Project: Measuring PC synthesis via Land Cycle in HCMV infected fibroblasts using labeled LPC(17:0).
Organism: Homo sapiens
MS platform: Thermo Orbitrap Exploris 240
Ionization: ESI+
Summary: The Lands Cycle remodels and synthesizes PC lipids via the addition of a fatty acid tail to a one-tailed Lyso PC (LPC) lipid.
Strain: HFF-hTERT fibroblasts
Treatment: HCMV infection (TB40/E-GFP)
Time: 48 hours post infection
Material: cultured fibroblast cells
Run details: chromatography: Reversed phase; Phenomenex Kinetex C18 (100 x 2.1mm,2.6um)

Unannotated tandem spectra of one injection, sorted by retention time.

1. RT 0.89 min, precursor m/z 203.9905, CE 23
55.313 / 12; 55.587 / 10; 65.327 / 11; 103.439 / 12; 185.060 / 12; 203.991 / 100

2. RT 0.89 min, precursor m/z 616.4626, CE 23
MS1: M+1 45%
88.978 / 77; 104.037 / 78; 223.961 / 94; 420.679 / 100; 480.020 / 76; 491.136 / 86

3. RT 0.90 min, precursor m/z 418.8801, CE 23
61.042 / 63; 96.905 / 68; 168.025 / 66; 180.220 / 63; 183.042 / 60; 202.066 / 100; 350.893 / 84

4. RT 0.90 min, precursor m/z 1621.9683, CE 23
192.797 / 22; 195.570 / 22; 264.374 / 22; 275.631 / 25; 377.025 / 22; 382.998 / 21; 483.050 / 21; 499.066 / 23; 566.561 / 30; 569.699 / 23; 606.276 / 27; 814.069 / 22; 876.964 / 24; 1034.462 / 24; 1043.818 / 23; 1621.956 / 100

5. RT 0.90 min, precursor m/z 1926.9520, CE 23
153.290 / 89; 171.703 / 98; 382.808 / 100; 952.883 / 79; 963.307 / 95; 1169.264 / 89

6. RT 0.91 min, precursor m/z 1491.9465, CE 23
272.117 / 86; 290.761 / 79; 428.827 / 86; 608.515 / 86; 634.252 / 85; 729.228 / 100; 752.718 / 90

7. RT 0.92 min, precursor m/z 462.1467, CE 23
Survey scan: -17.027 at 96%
51.051 / 82; 113.029 / 95; 115.092 / 100; 120.903 / 83; 406.033 / 97; 429.466 / 83

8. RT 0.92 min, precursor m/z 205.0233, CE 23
88.978 / 18; 205.023 / 100

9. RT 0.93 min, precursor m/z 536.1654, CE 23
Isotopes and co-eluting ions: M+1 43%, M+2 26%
136.064 / 32; 155.834 / 29; 281.051 / 67; 299.062 / 100; 334.738 / 32; 415.037 / 64; 503.108 / 32

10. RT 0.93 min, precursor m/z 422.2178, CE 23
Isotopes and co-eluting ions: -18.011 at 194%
118.110 / 100; 264.805 / 68; 329.153 / 78; 355.911 / 74

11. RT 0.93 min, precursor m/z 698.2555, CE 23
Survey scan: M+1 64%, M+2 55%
147.060 / 35; 221.084 / 47; 225.043 / 58; 238.203 / 33; 239.095 / 80; 295.103 / 99; 352.425 / 37; 369.122 / 100; 598.123 / 42; 616.138 / 34

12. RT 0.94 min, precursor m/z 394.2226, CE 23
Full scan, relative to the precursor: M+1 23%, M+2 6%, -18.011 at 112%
56.935 / 94; 57.938 / 99; 66.041 / 88; 187.894 / 99; 240.158 / 100

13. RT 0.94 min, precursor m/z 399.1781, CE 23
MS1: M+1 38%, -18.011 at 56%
84.919 / 2; 94.002 / 2; 102.907 / 2; 120.164 / 2; 129.003 / 2; 207.866 / 2; 240.946 / 2; 271.060 / 3; 333.655 / 2; 362.911 / 3; 399.178 / 100

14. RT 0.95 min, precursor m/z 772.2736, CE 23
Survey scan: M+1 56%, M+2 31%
107.967 / 80; 183.158 / 64; 202.066 / 84; 202.089 / 100; 202.867 / 62; 341.062 / 68; 369.124 / 97; 492.008 / 62; 598.267 / 68

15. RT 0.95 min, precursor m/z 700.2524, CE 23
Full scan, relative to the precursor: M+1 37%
84.063 / 95; 93.956 / 84; 231.029 / 83; 261.118 / 99; 313.102 / 89; 327.368 / 80; 358.217 / 100; 570.287 / 82; 601.999 / 85; 619.293 / 88

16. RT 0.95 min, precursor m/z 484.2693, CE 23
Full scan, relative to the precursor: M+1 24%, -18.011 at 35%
59.391 / 27; 70.707 / 26; 72.374 / 25; 72.691 / 25; 75.510 / 28; 103.504 / 27; 151.420 / 30; 190.262 / 27; 269.975 / 29; 449.316 / 30; 484.275 / 100

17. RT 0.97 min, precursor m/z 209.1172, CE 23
135.080 / 70; 209.117 / 100

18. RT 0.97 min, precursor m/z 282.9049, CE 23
61.945 / 88; 64.054 / 96; 77.931 / 100; 127.945 / 97; 206.042 / 95; 209.180 / 97

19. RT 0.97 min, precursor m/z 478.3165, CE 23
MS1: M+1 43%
139.085 / 100; 186.902 / 85; 240.851 / 85; 300.165 / 92; 457.476 / 98; 472.852 / 93

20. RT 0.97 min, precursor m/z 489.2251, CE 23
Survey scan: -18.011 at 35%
219.102 / 5; 219.254 / 7; 483.399 / 7; 489.225 / 100

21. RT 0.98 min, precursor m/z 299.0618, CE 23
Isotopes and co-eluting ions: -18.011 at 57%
96.126 / 61; 119.902 / 67; 163.005 / 57; 188.217 / 51; 202.066 / 100; 225.128 / 66; 237.910 / 55; 267.765 / 60

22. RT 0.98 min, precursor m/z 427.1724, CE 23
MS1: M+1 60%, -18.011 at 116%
50.912 / 26; 118.110 / 24; 210.966 / 23; 213.902 / 19; 427.173 / 100

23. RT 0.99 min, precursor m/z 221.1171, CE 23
90.977 / 23; 96.039 / 6; 221.117 / 100

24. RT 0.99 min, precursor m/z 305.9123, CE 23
73.014 / 92; 118.981 / 100; 123.048 / 86; 228.935 / 90

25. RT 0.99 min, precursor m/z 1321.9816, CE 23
228.800 / 29; 303.220 / 25; 384.982 / 31; 443.857 / 26; 601.725 / 25; 602.795 / 26; 651.543 / 25; 692.639 / 29; 1321.990 / 100

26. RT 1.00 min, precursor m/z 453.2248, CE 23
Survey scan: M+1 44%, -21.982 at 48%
53.982 / 26; 107.994 / 22; 152.992 / 25; 214.939 / 22; 226.799 / 24; 453.224 / 100

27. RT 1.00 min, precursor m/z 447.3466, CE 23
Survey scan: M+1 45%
50.438 / 79; 71.574 / 66; 72.212 / 67; 81.975 / 73; 86.190 / 75; 87.879 / 71; 91.178 / 72; 93.203 / 72; 95.217 / 79; 95.427 / 73; 139.841 / 81; 271.498 / 70; 330.541 / 100

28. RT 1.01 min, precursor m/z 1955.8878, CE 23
207.036 / 79; 228.937 / 100; 275.755 / 88; 295.155 / 87; 556.133 / 87; 837.882 / 86; 849.816 / 83; 1216.485 / 90

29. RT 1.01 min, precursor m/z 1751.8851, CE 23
151.782 / 95; 267.802 / 88; 273.098 / 81; 274.585 / 99; 280.182 / 100; 323.598 / 92; 384.263 / 98; 388.513 / 83; 452.249 / 96; 482.181 / 89; 530.196 / 84

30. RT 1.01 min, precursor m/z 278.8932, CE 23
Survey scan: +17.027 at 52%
65.019 / 100; 95.995 / 87; 139.913 / 94; 167.004 / 78; 203.252 / 100; 269.004 / 88

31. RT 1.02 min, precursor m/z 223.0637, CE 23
50.168 / 11; 56.075 / 10; 65.544 / 10; 72.137 / 11; 113.734 / 12; 159.792 / 12; 166.410 / 10; 223.064 / 100

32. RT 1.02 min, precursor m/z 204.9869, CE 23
81.012 / 14; 86.066 / 12; 88.978 / 22; 113.111 / 13; 115.856 / 12; 204.987 / 100

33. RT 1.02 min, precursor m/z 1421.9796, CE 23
170.172 / 20; 202.089 / 34; 221.042 / 17; 309.219 / 17; 398.815 / 17; 570.681 / 17; 788.140 / 17; 977.143 / 19; 1330.947 / 20; 1421.984 / 100

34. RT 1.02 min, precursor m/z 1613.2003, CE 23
156.013 / 79; 173.763 / 68; 173.848 / 75; 309.443 / 100; 419.549 / 72; 484.655 / 76; 768.956 / 79; 846.822 / 85

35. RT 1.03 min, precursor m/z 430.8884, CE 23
75.981 / 52; 198.012 / 57; 206.222 / 51; 283.270 / 49; 360.031 / 100; 361.025 / 77

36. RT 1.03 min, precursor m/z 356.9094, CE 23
53.032 / 95; 54.894 / 100; 77.084 / 100; 257.237 / 98

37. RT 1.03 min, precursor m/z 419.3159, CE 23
75.066 / 96; 111.874 / 91; 354.921 / 100

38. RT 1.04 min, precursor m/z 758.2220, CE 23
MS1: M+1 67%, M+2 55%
91.880 / 3; 104.034 / 3; 149.045 / 9; 167.056 / 9; 182.086 / 3; 185.950 / 4; 221.085 / 8; 225.043 / 9; 234.210 / 3; 239.095 / 22; 281.051 / 23; 295.103 / 8; 297.344 / 3; 299.062 / 100; 304.208 / 3; 341.019 / 6; 347.010 / 3; 355.070 / 36; 359.028 / 35; 360.119 / 3; 369.123 / 5; 415.036 / 43; 429.089 / 61; 503.107 / 54; 597.575 / 4; 605.306 / 4; 661.835 / 3; 668.955 / 3

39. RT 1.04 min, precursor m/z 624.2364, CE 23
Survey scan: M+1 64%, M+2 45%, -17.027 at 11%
88.978 / 66; 146.923 / 73; 221.084 / 87; 239.095 / 100; 291.136 / 70; 295.103 / 78; 299.060 / 70; 369.121 / 71; 399.444 / 67

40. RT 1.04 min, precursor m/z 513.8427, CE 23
59.025 / 93; 86.950 / 93; 132.861 / 89; 172.155 / 100; 200.008 / 93; 220.094 / 89; 361.679 / 96
